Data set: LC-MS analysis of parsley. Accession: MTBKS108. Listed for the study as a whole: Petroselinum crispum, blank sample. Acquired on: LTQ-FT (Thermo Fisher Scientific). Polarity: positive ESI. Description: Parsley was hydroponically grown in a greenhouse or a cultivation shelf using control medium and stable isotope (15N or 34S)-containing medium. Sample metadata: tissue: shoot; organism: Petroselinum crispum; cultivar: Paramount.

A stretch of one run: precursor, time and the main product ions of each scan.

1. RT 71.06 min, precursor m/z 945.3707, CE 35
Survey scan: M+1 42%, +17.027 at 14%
271.0345: I = 61 | 519.1246: I = 80 | 565.4412: I = 36 | 782.6896: I = 27 | 805.1976: I = 100
813.4647: I = 41 | 866.8829: I = 28 | 925.5417: I = 57 | 926.7222: I = 84 | 927.5511: I = 27

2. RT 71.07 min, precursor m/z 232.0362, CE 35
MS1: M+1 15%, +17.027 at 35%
216.9706: I = 100

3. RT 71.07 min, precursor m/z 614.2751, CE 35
367.1163: I = 22 | 396.8763: I = 21 | 490.7201: I = 22 | 546.7673: I = 21 | 548.3059: I = 21
552.1110: I = 20 | 553.2631: I = 22 | 595.4966: I = 100 | 596.3511: I = 26 | 597.4380: I = 23

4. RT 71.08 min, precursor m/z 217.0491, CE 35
161.0475: I = 3 | 162.0286: I = 4 | 172.9949: I = 13 | 174.0212: I = 8 | 188.9931: I = 10
190.0390: I = 29 | 202.0110: I = 100 | 203.0619: I = 56

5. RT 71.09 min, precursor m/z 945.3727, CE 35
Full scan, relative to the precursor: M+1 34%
271.0216: I = 42 | 519.2281: I = 85 | 565.3936: I = 63 | 769.4305: I = 38 | 805.3102: I = 100
887.5150: I = 26 | 897.6208: I = 27 | 901.4341: I = 30 | 926.5761: I = 32 | 927.5137: I = 72

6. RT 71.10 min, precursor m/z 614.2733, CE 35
247.0932: I = 21 | 349.2535: I = 28 | 350.2421: I = 19 | 479.0869: I = 19 | 491.0928: I = 44
566.0397: I = 26 | 569.3987: I = 25 | 595.4703: I = 100 | 596.5173: I = 98 | 605.0280: I = 23

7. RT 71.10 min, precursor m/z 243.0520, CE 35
188.0082: I = 11 | 214.9065: I = 7 | 215.9951: I = 5 | 225.0937: I = 3 | 227.9686: I = 4
229.2278: I = 27 | 230.0183: I = 6 | 231.0567: I = 14 | 235.9719: I = 100 | 237.2658: I = 7

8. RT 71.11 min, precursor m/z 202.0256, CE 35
145.9802: I = 5 | 173.9837: I = 100

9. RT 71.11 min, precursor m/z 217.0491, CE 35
161.0717: I = 3 | 162.0325: I = 5 | 172.9775: I = 13 | 174.0672: I = 11 | 189.0166: I = 9
189.9783: I = 29 | 202.0175: I = 100 | 202.9865: I = 84

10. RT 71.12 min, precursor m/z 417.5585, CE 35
247.0112: I = 5 | 309.3579: I = 9 | 371.1035: I = 4 | 397.0979: I = 100 | 399.2768: I = 23
400.2352: I = 4 | 406.1808: I = 8 | 406.9182: I = 5 | 408.3980: I = 8 | 410.7067: I = 7

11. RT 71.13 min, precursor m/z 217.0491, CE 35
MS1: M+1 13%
161.0008: I = 2 | 162.0632: I = 4 | 173.0155: I = 11 | 174.0562: I = 7 | 189.0173: I = 8
190.1132: I = 18 | 201.9924: I = 100 | 203.0130: I = 49

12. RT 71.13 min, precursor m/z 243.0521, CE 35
165.0387: I = 2 | 187.9787: I = 10 | 198.9369: I = 4 | 215.2231: I = 6 | 216.0619: I = 15
225.1441: I = 5 | 230.2440: I = 10 | 231.2266: I = 10 | 235.9838: I = 100 | 237.9321: I = 5

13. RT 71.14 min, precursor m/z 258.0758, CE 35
76.9343: I = 7 | 212.1714: I = 7 | 217.0204: I = 9 | 229.2486: I = 10 | 230.1029: I = 7
239.0842: I = 24 | 240.1694: I = 18 | 242.7888: I = 10 | 245.9764: I = 19 | 250.9852: I = 100

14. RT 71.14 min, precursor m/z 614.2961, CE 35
349.2308: I = 67 | 350.3021: I = 35 | 367.0950: I = 50 | 397.2064: I = 54 | 398.0475: I = 40
491.1226: I = 29 | 545.6205: I = 31 | 567.6173: I = 23 | 595.5286: I = 100 | 596.5195: I = 43

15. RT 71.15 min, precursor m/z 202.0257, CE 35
145.9776: I = 3 | 173.9815: I = 100

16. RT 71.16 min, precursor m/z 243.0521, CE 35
188.0327: I = 12 | 215.2123: I = 13 | 216.0591: I = 20 | 222.1679: I = 50 | 224.9953: I = 4
228.1356: I = 4 | 229.2166: I = 34 | 230.0708: I = 6 | 231.1193: I = 9 | 236.0661: I = 100

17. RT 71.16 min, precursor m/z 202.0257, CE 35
146.0545: I = 3 | 173.9800: I = 100

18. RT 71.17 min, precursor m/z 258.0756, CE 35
201.0884: I = 5 | 217.0299: I = 22 | 229.1187: I = 14 | 229.9910: I = 9 | 237.1821: I = 24
239.2465: I = 21 | 240.2322: I = 16 | 246.0723: I = 33 | 249.2353: I = 5 | 250.9723: I = 100

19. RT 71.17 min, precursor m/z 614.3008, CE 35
324.3040: I = 28 | 349.4004: I = 43 | 367.4155: I = 67 | 368.1815: I = 57 | 397.2363: I = 53
554.2845: I = 30 | 555.5892: I = 31 | 589.0838: I = 28 | 595.4846: I = 100 | 596.4966: I = 91

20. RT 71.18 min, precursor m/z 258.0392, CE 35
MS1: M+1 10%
217.1845: I = 4 | 230.2450: I = 5 | 231.1046: I = 4 | 238.1849: I = 8 | 240.1707: I = 17
241.1833: I = 15 | 243.2155: I = 4 | 246.0744: I = 7 | 251.2862: I = 100 | 252.1190: I = 15

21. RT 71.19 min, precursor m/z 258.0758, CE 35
211.0563: I = 6 | 216.2377: I = 7 | 217.1257: I = 14 | 230.0395: I = 12 | 237.1926: I = 9
239.0311: I = 30 | 240.1668: I = 25 | 243.8487: I = 10 | 246.0690: I = 28 | 250.9723: I = 100

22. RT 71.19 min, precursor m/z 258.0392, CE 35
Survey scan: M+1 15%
213.2236: I = 20 | 230.1769: I = 32 | 231.0618: I = 27 | 238.1553: I = 41 | 240.1628: I = 63
241.1482: I = 42 | 244.0393: I = 26 | 246.0601: I = 28 | 247.0401: I = 24 | 252.0500: I = 100

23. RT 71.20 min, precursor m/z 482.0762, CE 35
359.1122: I = 7 | 374.1495: I = 100 | 382.4720: I = 3

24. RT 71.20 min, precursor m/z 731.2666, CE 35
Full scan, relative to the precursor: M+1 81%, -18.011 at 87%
514.9965: I = 28 | 544.3176: I = 31 | 568.4641: I = 100 | 569.5332: I = 69 | 589.5637: I = 43
670.9230: I = 44 | 685.1506: I = 28 | 712.6373: I = 78 | 713.5192: I = 68 | 722.4399: I = 29

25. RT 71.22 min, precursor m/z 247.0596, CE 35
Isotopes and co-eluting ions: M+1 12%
217.0060: I = 4 | 232.0120: I = 100

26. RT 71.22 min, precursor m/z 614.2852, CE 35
349.2325: I = 37 | 350.2045: I = 34 | 367.0239: I = 92 | 368.1463: I = 52 | 384.2250: I = 21
397.1345: I = 39 | 397.9825: I = 57 | 557.1155: I = 28 | 568.3869: I = 22 | 595.5066: I = 100

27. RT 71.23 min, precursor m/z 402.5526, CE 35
217.1378: I = 7 | 279.1652: I = 7 | 293.9460: I = 7 | 295.0933: I = 6 | 361.1321: I = 5
382.0506: I = 100 | 384.2018: I = 13 | 385.1581: I = 8 | 390.7606: I = 22 | 393.7547: I = 9

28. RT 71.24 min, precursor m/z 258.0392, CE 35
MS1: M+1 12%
217.9407: I = 17 | 227.1803: I = 20 | 230.1317: I = 15 | 231.1263: I = 40 | 238.2100: I = 72
240.1167: I = 52 | 241.1780: I = 100 | 243.8727: I = 38 | 246.0847: I = 52 | 247.2800: I = 34

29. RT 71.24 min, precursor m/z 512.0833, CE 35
389.1381: I = 100 | 389.7407: I = 6 | 403.4722: I = 3

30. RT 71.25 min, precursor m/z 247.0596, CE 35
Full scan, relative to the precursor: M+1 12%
217.0681: I = 2 | 231.9772: I = 100

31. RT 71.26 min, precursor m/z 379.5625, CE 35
247.1084: I = 24 | 307.2122: I = 17 | 333.2493: I = 12 | 335.0121: I = 10 | 338.0040: I = 22
339.0759: I = 16 | 343.2587: I = 9 | 359.0423: I = 14 | 361.2569: I = 100 | 362.3140: I = 11

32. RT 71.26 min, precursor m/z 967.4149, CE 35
415.2444: I = 32 | 550.6441: I = 25 | 640.3735: I = 24 | 657.2949: I = 30 | 805.6842: I = 31
923.4030: I = 35 | 931.0424: I = 64 | 940.9800: I = 81 | 946.1995: I = 100 | 948.5925: I = 88

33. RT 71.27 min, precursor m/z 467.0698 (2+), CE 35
359.2300: I = 100 | 367.6583: I = 6 | 379.4196: I = 2

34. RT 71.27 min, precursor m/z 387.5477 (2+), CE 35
191.0633: I = 3 | 245.9327: I = 5 | 345.5419: I = 3 | 346.1865: I = 3 | 366.9902: I = 100
369.2220: I = 11 | 375.0374: I = 4 | 375.6888: I = 6 | 376.6786: I = 5 | 378.6460: I = 3

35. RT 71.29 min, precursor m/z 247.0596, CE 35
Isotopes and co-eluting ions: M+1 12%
217.1177: I = 3 | 232.0122: I = 100

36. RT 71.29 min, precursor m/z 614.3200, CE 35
349.1797: I = 37 | 350.2434: I = 50 | 368.1498: I = 52 | 397.0667: I = 61 | 398.1155: I = 33
505.9464: I = 50 | 554.5502: I = 34 | 582.4857: I = 36 | 595.4566: I = 95 | 596.4543: I = 100

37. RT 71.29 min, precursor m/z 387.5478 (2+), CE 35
246.0602: I = 5 | 247.0541: I = 4 | 264.7781: I = 3 | 279.2345: I = 3 | 346.0487: I = 3
367.1029: I = 100 | 369.3594: I = 13 | 375.5507: I = 10 | 378.0203: I = 4 | 378.9907: I = 4

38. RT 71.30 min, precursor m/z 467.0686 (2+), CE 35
359.1791: I = 100 | 367.6768: I = 5 | 379.0542: I = 2

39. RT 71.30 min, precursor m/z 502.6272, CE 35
268.1971: I = 6 | 287.1661: I = 14 | 379.2227: I = 8 | 395.2566: I = 10 | 403.4818: I = 8
443.2664: I = 7 | 484.3041: I = 23 | 485.2360: I = 12 | 486.9828: I = 8 | 488.1707: I = 100

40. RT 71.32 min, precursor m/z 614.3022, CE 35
367.0868: I = 50 | 368.1580: I = 100 | 398.1776: I = 41 | 506.2753: I = 31 | 569.3656: I = 38
581.2256: I = 34 | 582.5766: I = 40 | 595.3692: I = 71 | 596.4486: I = 58 | 598.5674: I = 49

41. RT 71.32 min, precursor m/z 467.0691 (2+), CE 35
359.2237: I = 100 | 367.6104: I = 4 | 379.1244: I = 3

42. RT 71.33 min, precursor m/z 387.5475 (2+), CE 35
246.1624: I = 5 | 279.0737: I = 2 | 329.1796: I = 2 | 346.1214: I = 3 | 367.1237: I = 100
369.1566: I = 12 | 370.1136: I = 3 | 375.2745: I = 4 | 375.8922: I = 3 | 377.9956: I = 2

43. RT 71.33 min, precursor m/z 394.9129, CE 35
147.0331: I = 44 | 154.9473: I = 8 | 247.1086: I = 8 | 286.2990: I = 10 | 287.2358: I = 11
352.2553: I = 7 | 374.0960: I = 15 | 376.7310: I = 45 | 377.4382: I = 100 | 385.4338: I = 10

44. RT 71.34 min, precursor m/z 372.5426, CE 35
331.0732: I = 5 | 352.0228: I = 100 | 354.3586: I = 9 | 355.2992: I = 3 | 361.1106: I = 2

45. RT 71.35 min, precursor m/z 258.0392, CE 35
216.8429: I = 63 | 229.0445: I = 44 | 230.0295: I = 50 | 234.9214: I = 24 | 237.1131: I = 38
238.1163: I = 29 | 239.1528: I = 100 | 240.2453: I = 36 | 246.1062: I = 48 | 250.8682: I = 79

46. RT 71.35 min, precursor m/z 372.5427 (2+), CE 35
331.1443: I = 4 | 352.0638: I = 100 | 354.3054: I = 4 | 355.2880: I = 3 | 360.1844: I = 4
360.8410: I = 2

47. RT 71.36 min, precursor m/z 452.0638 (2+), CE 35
344.2380: I = 100 | 352.0759: I = 3 | 352.7256: I = 20 | 353.7353: I = 3 | 354.6545: I = 3
355.5787: I = 2 | 364.2450: I = 4

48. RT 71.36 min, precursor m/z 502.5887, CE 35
268.2358: I = 14 | 287.1961: I = 10 | 379.7839: I = 7 | 394.3817: I = 80 | 395.3110: I = 11
460.3061: I = 9 | 484.2851: I = 14 | 485.2991: I = 10 | 487.2399: I = 10 | 488.1024: I = 100

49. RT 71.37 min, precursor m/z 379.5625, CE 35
241.0756: I = 17 | 246.9454: I = 11 | 271.1481: I = 11 | 307.3083: I = 72 | 335.2838: I = 23
337.3008: I = 12 | 338.1210: I = 18 | 351.1876: I = 10 | 361.1959: I = 100 | 362.2130: I = 22

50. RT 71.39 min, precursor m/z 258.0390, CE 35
211.1749: I = 14 | 216.9486: I = 30 | 229.0226: I = 31 | 230.1105: I = 46 | 234.8688: I = 16
236.7744: I = 47 | 237.7629: I = 27 | 239.1804: I = 85 | 240.1478: I = 34 | 250.9586: I = 100

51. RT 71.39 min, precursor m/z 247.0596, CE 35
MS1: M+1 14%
216.9862: I = 3 | 232.0413: I = 100 | 233.0184: I = 24

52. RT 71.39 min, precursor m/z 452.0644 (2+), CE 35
344.2324: I = 100 | 352.8009: I = 27 | 354.4410: I = 3 | 355.2163: I = 2 | 364.4342: I = 3

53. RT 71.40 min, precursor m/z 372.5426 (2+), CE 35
264.3622: I = 2 | 331.1105: I = 4 | 352.0545: I = 100 | 354.2975: I = 5 | 355.2705: I = 3
357.7195: I = 3 | 360.0345: I = 5 | 360.8866: I = 3

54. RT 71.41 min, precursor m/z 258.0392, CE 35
217.0249: I = 99 | 229.0279: I = 50 | 230.0074: I = 62 | 237.1469: I = 41 | 239.1759: I = 94
240.2408: I = 100 | 243.8588: I = 21 | 245.2643: I = 24 | 246.0816: I = 26 | 251.1516: I = 88

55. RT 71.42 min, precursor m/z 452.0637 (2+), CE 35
344.2340: I = 100 | 352.0087: I = 3 | 352.7726: I = 21 | 354.0922: I = 3 | 355.7387: I = 3
364.4211: I = 3

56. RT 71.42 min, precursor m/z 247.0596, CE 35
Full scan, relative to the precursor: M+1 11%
217.0376: I = 3 | 232.0616: I = 100 | 233.0300: I = 42

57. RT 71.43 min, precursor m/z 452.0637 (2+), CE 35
344.2861: I = 100 | 345.2415: I = 4 | 352.9607: I = 30 | 354.8580: I = 3 | 356.1741: I = 3
364.3941: I = 3

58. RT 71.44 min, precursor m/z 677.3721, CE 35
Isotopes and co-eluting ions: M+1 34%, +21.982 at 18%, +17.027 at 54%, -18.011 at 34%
461.2913: I = 21 | 515.4213: I = 22 | 562.9319: I = 32 | 619.7055: I = 30 | 633.2329: I = 36
640.5610: I = 31 | 641.3983: I = 18 | 657.7542: I = 25 | 658.7559: I = 37 | 659.3872: I = 100

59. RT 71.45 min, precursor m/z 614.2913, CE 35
267.3001: I = 15 | 285.3557: I = 16 | 397.1752: I = 77 | 398.2588: I = 32 | 511.1439: I = 22
579.2325: I = 16 | 581.2708: I = 18 | 589.3157: I = 15 | 595.5388: I = 100 | 596.3997: I = 55

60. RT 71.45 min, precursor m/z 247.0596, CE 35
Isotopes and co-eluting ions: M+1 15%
217.1167: I = 3 | 232.0072: I = 100 | 233.0321: I = 44
